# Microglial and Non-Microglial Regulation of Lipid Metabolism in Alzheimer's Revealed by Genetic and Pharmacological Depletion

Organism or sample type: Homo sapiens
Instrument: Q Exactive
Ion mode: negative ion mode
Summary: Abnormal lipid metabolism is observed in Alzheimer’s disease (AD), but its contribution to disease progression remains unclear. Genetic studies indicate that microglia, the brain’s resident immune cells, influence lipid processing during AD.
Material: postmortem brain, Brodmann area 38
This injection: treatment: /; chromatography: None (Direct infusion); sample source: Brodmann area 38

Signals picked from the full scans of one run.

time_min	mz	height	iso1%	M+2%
3.50	713.989	1.0e5	-	-
3.50	903.634	9.9e4	-	-
3.50	804.511	9.1e4	57	-
3.50	865.495	9.0e4	-	-
3.50	715.468	7.0e4	-	-
3.50	807.494	6.9e4	-	-
3.51	832.542	2.4e5	-	-
3.51	692.936	2.2e5	-	-
3.51	761.509	2.1e5	-	-
3.51	745.479	1.8e5	-	-
3.51	808.506	1.7e5	-	-
3.51	836.571	1.6e5	-	-
3.51	815.557	1.4e5	-	-
3.51	881.511	1.4e5	-	-
3.51	852.568	1.4e5	-	-
3.51	681.437	1.1e5	-	-
3.51	626.945	1.1e5	-	-
3.51	748.494	1.0e5	-	-
3.51	687.289	1.0e5	-	-
3.51	784.507	8.2e4	39	-
3.51	770.524	8.0e4	-	-
3.51	746.506	7.2e4	-	-
3.52	742.933	2.1e5	-	-
3.52	725.931	1.4e5	61	-
3.52	925.917	1.0e5	-	-
3.52	676.942	9.1e4	-	-
3.52	741.936	8.7e4	-	-
3.52	715.320	8.1e4	-	-
3.52	791.932	7.2e4	-	-
3.52	659.544	6.9e4	-	-
3.52	690.939	6.9e4	-	-
3.53	789.541	2.2e6	-	-
3.53	778.507	1.3e6	44	-
3.53	952.828	1.2e6	-	-
3.53	886.837	1.1e6	-	-
3.53	708.431	7.1e5	-	-
3.53	787.525	7.1e5	-	-
3.53	848.536	5.9e5	-	-
3.53	884.530	4.5e5	-	-
3.53	987.833	4.0e5	-	-
3.53	794.540	4.0e5	46	-
3.53	973.775	3.7e5	62	-
3.53	888.615	3.7e5	-	-
3.53	808.543	3.4e5	-	-
3.53	559.948	3.3e5	-	-
3.53	609.944	3.1e5	-	-
3.53	642.940	3.0e5	-	-
3.53	909.541	3.0e5	-	-
3.53	600.507	2.8e5	44	-
3.53	972.826	2.7e5	-	-
3.53	904.610	2.6e5	60	-
3.53	791.533	2.4e5	-	-
3.53	906.626	2.4e5	-	-
3.53	710.426	2.1e5	-	-
3.53	659.941	2.0e5	-	-
3.53	888.549	2.0e5	-	-
3.53	576.948	2.0e5	-	-
3.53	792.929	1.9e5	-	-
3.53	564.274	1.9e5	-	-
3.53	695.471	1.9e5	-	-
3.53	902.631	1.7e5	-	-
3.53	598.491	1.7e5	-	-
3.53	825.925	1.6e5	-	-
3.53	557.058	1.5e5	-	-
3.53	820.506	1.5e5	-	-
3.53	866.584	1.5e5	-	-
3.53	915.488	1.5e5	62	-
3.53	861.542	1.4e5	80	-
3.53	797.526	1.4e5	-	-
3.53	842.925	1.4e5	-	-
3.53	913.573	1.4e5	-	-
3.53	751.540	1.3e5	-	-
3.53	921.842	1.2e5	-	-
3.53	926.925	1.1e5	-	-
3.53	759.933	1.1e5	-	-
3.53	941.797	1.1e5	-	-
3.53	784.542	1.1e5	-	-
3.53	608.947	1.1e5	-	-
3.53	938.825	1.1e5	-	-
3.53	578.269	1.1e5	-	-
3.53	686.851	1.1e5	-	-
3.53	837.575	1.0e5	-	-
3.53	808.923	1.0e5	78	-
3.53	942.918	1.0e5	-	-
3.53	711.472	9.5e4	-	-
3.53	979.556	9.2e4	-	-
3.53	822.522	9.0e4	-	-
3.53	751.501	9.0e4	-	-
3.53	816.527	8.6e4	53	-
3.53	908.917	8.6e4	-	-
3.53	580.958	8.3e4	-	-
3.53	747.973	8.3e4	-	-
3.53	643.442	8.1e4	-	-
3.53	714.492	8.0e4	-	-
3.53	761.989	7.9e4	-	-
3.53	851.520	7.9e4	-	-
3.53	968.935	7.8e4	-	-
3.53	776.936	7.6e4	-	-
3.53	792.546	7.4e4	-	-
3.53	763.503	7.3e4	-	-
